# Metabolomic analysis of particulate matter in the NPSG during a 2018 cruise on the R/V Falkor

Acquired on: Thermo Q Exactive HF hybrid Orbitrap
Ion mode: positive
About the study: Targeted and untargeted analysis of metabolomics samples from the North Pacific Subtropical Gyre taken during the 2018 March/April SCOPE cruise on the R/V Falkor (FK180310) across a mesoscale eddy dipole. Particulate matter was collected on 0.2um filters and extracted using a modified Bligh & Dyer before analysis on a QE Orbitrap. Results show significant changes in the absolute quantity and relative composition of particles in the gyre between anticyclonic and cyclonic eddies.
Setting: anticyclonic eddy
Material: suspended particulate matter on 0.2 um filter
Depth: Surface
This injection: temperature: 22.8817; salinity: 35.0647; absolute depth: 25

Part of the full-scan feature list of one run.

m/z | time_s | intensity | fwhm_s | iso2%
100.113 | 683 | 8.4e4 | 468 | -
158.165 | 683 | 4.0e4 | 20 | -
241.004 | 683 | 3.9e4 | 20 | -
137.056 | 684 | 4.0e4 | 8 | -
98.995 | 685 | 6.0e4 | 167 | -
231.123 | 685 | 5.6e4 | 119 | -
128.071 | 685 | 5.6e4 | 205 | -
140.067 | 685 | 4.5e4 | 21 | -
109.076 | 685 | 4.4e4 | 28 | -
251.164 | 685 | 4.2e4 | 38 | -
313.144 | 685 | 4.1e4 | 12 | -
186.944 | 685 | 4.1e4 | 5 | -
119.069 | 685 | 4.0e4 | 16 | -
121.101 | 686 | 3.1e5 | 528 | -
167.067 | 686 | 1.5e5 | 199 | -
224.128 | 686 | 4.5e4 | 20 | -
287.149 | 686 | 4.4e4 | 36 | -
87.056 | 686 | 4.4e4 | 10 | -
223.021 | 686 | 4.3e4 | 21 | -
144.052 | 687 | 4.9e4 | 20 | -
218.103 | 687 | 4.0e4 | 22 | -
275.149 | 687 | 4.0e4 | 9 | -
325.201 | 689 | 5.2e4 | 15 | -
128.954 | 690 | 3.0e5 | 4 | -
236.113 | 690 | 5.6e4 | 16 | -
127.112 | 690 | 5.3e4 | 63 | -
232.118 | 690 | 4.5e4 | 15 | -
228.160 | 690 | 4.3e4 | 29 | -
90.526 | 690 | 4.3e4 | 8 | -
108.081 | 690 | 4.1e4 | 15 | -
171.102 | 691 | 2.3e5 | 593 | -
402.249 | 691 | 4.0e4 | 10 | -
227.082 | 692 | 1.2e5 | 13 | -
228.131 | 692 | 4.2e4 | 19 | -
261.134 | 693 | 5.3e4 | 72 | -
267.061 | 693 | 5.0e4 | 5 | -
272.186 | 693 | 4.5e4 | 7 | -
116.119 | 693 | 3.9e4 | 9 | -
123.117 | 694 | 1.6e5 | 482 | -
187.144 | 694 | 5.4e4 | 71 | -
308.207 | 694 | 4.6e4 | 17 | -
284.988 | 695 | 7.0e4 | 169 | -
292.139 | 695 | 5.7e4 | 90 | -
272.149 | 695 | 4.0e4 | 26 | -
274.201 | 695 | 3.9e4 | 17 | -
165.064 | 696 | 1.1e5 | 14 | -
169.122 | 696 | 8.3e4 | 185 | -
131.070 | 696 | 8.1e4 | 213 | -
223.057 | 696 | 4.9e4 | 15 | -
186.055 | 696 | 4.4e4 | 9 | -
320.207 | 697 | 1.4e5 | 206 | -
169.134 | 697 | 6.8e4 | 201 | -
360.202 | 697 | 6.1e4 | 102 | -
184.105 | 697 | 5.3e4 | 23 | -
253.180 | 697 | 4.7e4 | 59 | -
141.001 | 697 | 4.4e4 | 7 | -
149.060 | 697 | 4.3e4 | 8 | -
142.123 | 697 | 4.1e4 | 18 | -
101.060 | 698 | 2.0e5 | 517 | -
278.160 | 698 | 1.9e5 | 215 | -
157.086 | 698 | 1.3e5 | 504 | -
147.117 | 698 | 5.2e4 | 77 | -
227.212 | 698 | 4.8e4 | 24 | -
178.123 | 698 | 4.7e4 | 47 | -
137.133 | 698 | 4.6e4 | 22 | -
348.238 | 699 | 4.9e4 | 14 | -
136.076 | 699 | 4.5e4 | 41 | -
96.045 | 699 | 4.3e4 | 44 | -
149.133 | 699 | 4.1e4 | 26 | -
286.165 | 699 | 4.3e4 | 24 | -
142.048 | 700 | 4.6e4 | 15 | -
175.112 | 700 | 4.2e4 | 8 | -
297.049 | 701 | 5.8e4 | 147 | -
214.144 | 701 | 5.2e4 | 50 | -
249.185 | 701 | 4.8e4 | 56 | -
394.244 | 702 | 6.0e4 | 103 | -
191.107 | 702 | 4.6e4 | 31 | -
97.040 | 702 | 4.1e4 | 14 | -
223.097 | 703 | 6.2e4 | 49 | -
173.031 | 703 | 6.2e4 | 15 | -
126.035 | 703 | 4.6e4 | 65 | -
90.526 | 703 | 4.2e4 | 16 | -
392.228 | 704 | 1.2e5 | 175 | -
308.170 | 704 | 1.1e5 | 211 | -
346.223 | 704 | 7.8e4 | 203 | -
364.197 | 704 | 6.6e4 | 204 | -
176.026 | 704 | 5.7e4 | 116 | -
436.254 | 704 | 5.3e4 | 142 | -
360.238 | 704 | 4.7e4 | 18 | -
112.051 | 706 | 5.4e4 | 135 | -
357.099 | 707 | 5.2e4 | 15 | -
119.069 | 707 | 5.0e4 | 38 | -
196.097 | 707 | 4.9e4 | 14 | -
228.160 | 707 | 4.6e4 | 14 | -
152.047 | 707 | 4.5e4 | 11 | -
203.092 | 707 | 4.4e4 | 15 | -
334.186 | 708 | 2.5e5 | 458 | -
234.134 | 708 | 1.6e5 | 423 | -
95.050 | 708 | 8.5e4 | 29 | -
273.133 | 708 | 6.4e4 | 200 | -
239.164 | 708 | 5.6e4 | 182 | -
132.966 | 708 | 5.1e4 | 20 | -
144.052 | 708 | 4.9e4 | 30 | -
160.097 | 708 | 4.5e4 | 35 | -
318.155 | 708 | 4.2e4 | 22 | -
130.967 | 708 | 4.1e4 | 7 | -
106.038 | 708 | 4.1e4 | 23 | -
420.259 | 708 | 6.2e4 | 200 | -
220.118 | 709 | 5.2e4 | 93 | -
275.149 | 709 | 4.0e4 | 11 | -
85.065 | 711 | 6.2e4 | 80 | -
376.233 | 712 | 9.9e4 | 205 | -
240.998 | 712 | 8.4e4 | 196 | -
143.011 | 712 | 7.1e4 | 199 | -
308.207 | 712 | 4.8e4 | 5 | -
185.154 | 712 | 4.2e4 | 25 | -
157.980 | 713 | 7.5e4 | 196 | -
127.112 | 713 | 5.0e4 | 69 | -
241.004 | 713 | 4.7e4 | 34 | -
308.991 | 713 | 4.6e4 | 81 | -
140.997 | 713 | 4.2e4 | 7 | -
378.212 | 715 | 1.3e5 | 212 | -
209.154 | 715 | 5.3e4 | 74 | -
390.212 | 716 | 5.2e4 | 34 | -
232.118 | 716 | 4.4e4 | 22 | -
136.076 | 716 | 4.1e4 | 15 | -
328.978 | 716 | 3.9e4 | 9 | -
498.950 | 717 | 4.5e4 | 5 | -
304.175 | 718 | 1.3e5 | 362 | -
406.244 | 718 | 6.4e4 | 195 | -
285.030 | 718 | 4.7e4 | 85 | -
335.189 | 718 | 4.7e4 | 11 | -
207.102 | 718 | 4.4e4 | 25 | -
215.128 | 718 | 1.5e5 | 484 | -
95.049 | 718 | 8.0e4 | 15 | -
224.128 | 718 | 4.8e4 | 77 | -
219.990 | 719 | 2.8e5 | 4 | -
195.975 | 719 | 1.1e5 | 39 | -
212.128 | 719 | 9.8e4 | 292 | -
109.076 | 719 | 6.5e4 | 29 | -
140.082 | 719 | 5.6e4 | 49 | -
138.055 | 719 | 5.4e4 | 8 | -
325.201 | 719 | 5.1e4 | 29 | -
285.133 | 719 | 4.8e4 | 33 | -
152.082 | 719 | 4.6e4 | 20 | -
223.021 | 719 | 4.4e4 | 15 | -
151.087 | 720 | 7.6e4 | 218 | -
226.108 | 720 | 4.1e4 | 24 | -
264.181 | 720 | 4.1e4 | 15 | -
272.149 | 720 | 3.9e4 | 14 | -
259.118 | 720 | 3.9e4 | 8 | -
165.114 | 721 | 4.8e4 | 118 | -
228.131 | 721 | 4.7e4 | 15 | -
304.212 | 722 | 4.1e4 | 29 | -
83.050 | 723 | 5.1e4 | 23 | -
183.035 | 724 | 4.3e4 | 5 | -
83.086 | 725 | 4.0e4 | 11 | -
355.934 | 726 | 3.5e5 | 317 | -
269.035 | 726 | 1.7e5 | 195 | -
131.082 | 726 | 5.6e4 | 102 | -
136.022 | 726 | 4.3e4 | 28 | -
153.102 | 726 | 4.2e4 | 8 | -
313.164 | 727 | 4.9e4 | 74 | -
117.103 | 727 | 4.7e4 | 12 | -
228.160 | 728 | 4.9e4 | 22 | -
191.107 | 728 | 4.7e4 | 22 | -
337.205 | 728 | 4.6e4 | 18 | -
198.149 | 728 | 4.6e4 | 36 | -
357.098 | 728 | 4.4e4 | 12 | -
266.160 | 728 | 4.2e4 | 11 | -
221.117 | 728 | 4.2e4 | 7 | -
214.144 | 728 | 4.2e4 | 17 | -
93.041 | 728 | 4.1e4 | 7 | -
109.102 | 728 | 3.1e5 | 590 | -
145.986 | 728 | 1.2e5 | 563 | -
135.081 | 728 | 9.3e4 | 382 | -
290.196 | 728 | 8.7e4 | 200 | -
115.557 | 728 | 5.7e4 | 78 | -
196.097 | 728 | 4.6e4 | 15 | -
122.689 | 728 | 4.2e4 | 8 | -
318.227 | 728 | 4.1e4 | 10 | -
123.394 | 728 | 3.9e4 | 13 | -
360.238 | 728 | 3.9e4 | 5 | -
155.107 | 729 | 2.0e5 | 542 | -
318.191 | 729 | 1.9e5 | 424 | -
165.064 | 729 | 1.2e5 | 46 | -
232.155 | 729 | 8.3e4 | 288 | -
374.217 | 729 | 5.2e4 | 177 | -
378.249 | 729 | 3.9e4 | 25 | -
81.071 | 730 | 8.9e4 | 478 | -
320.171 | 731 | 7.0e4 | 205 | -
334.222 | 731 | 6.4e4 | 194 | -
167.143 | 731 | 5.0e4 | 45 | -
448.254 | 731 | 4.3e4 | 9 | -
306.155 | 732 | 6.4e4 | 207 | -
287.149 | 732 | 4.3e4 | 53 | -
222.149 | 732 | 4.0e4 | 7 | -
185.117 | 733 | 1.1e5 | 413 | -
149.133 | 733 | 4.7e4 | 61 | -
143.107 | 733 | 4.3e4 | 16 | -
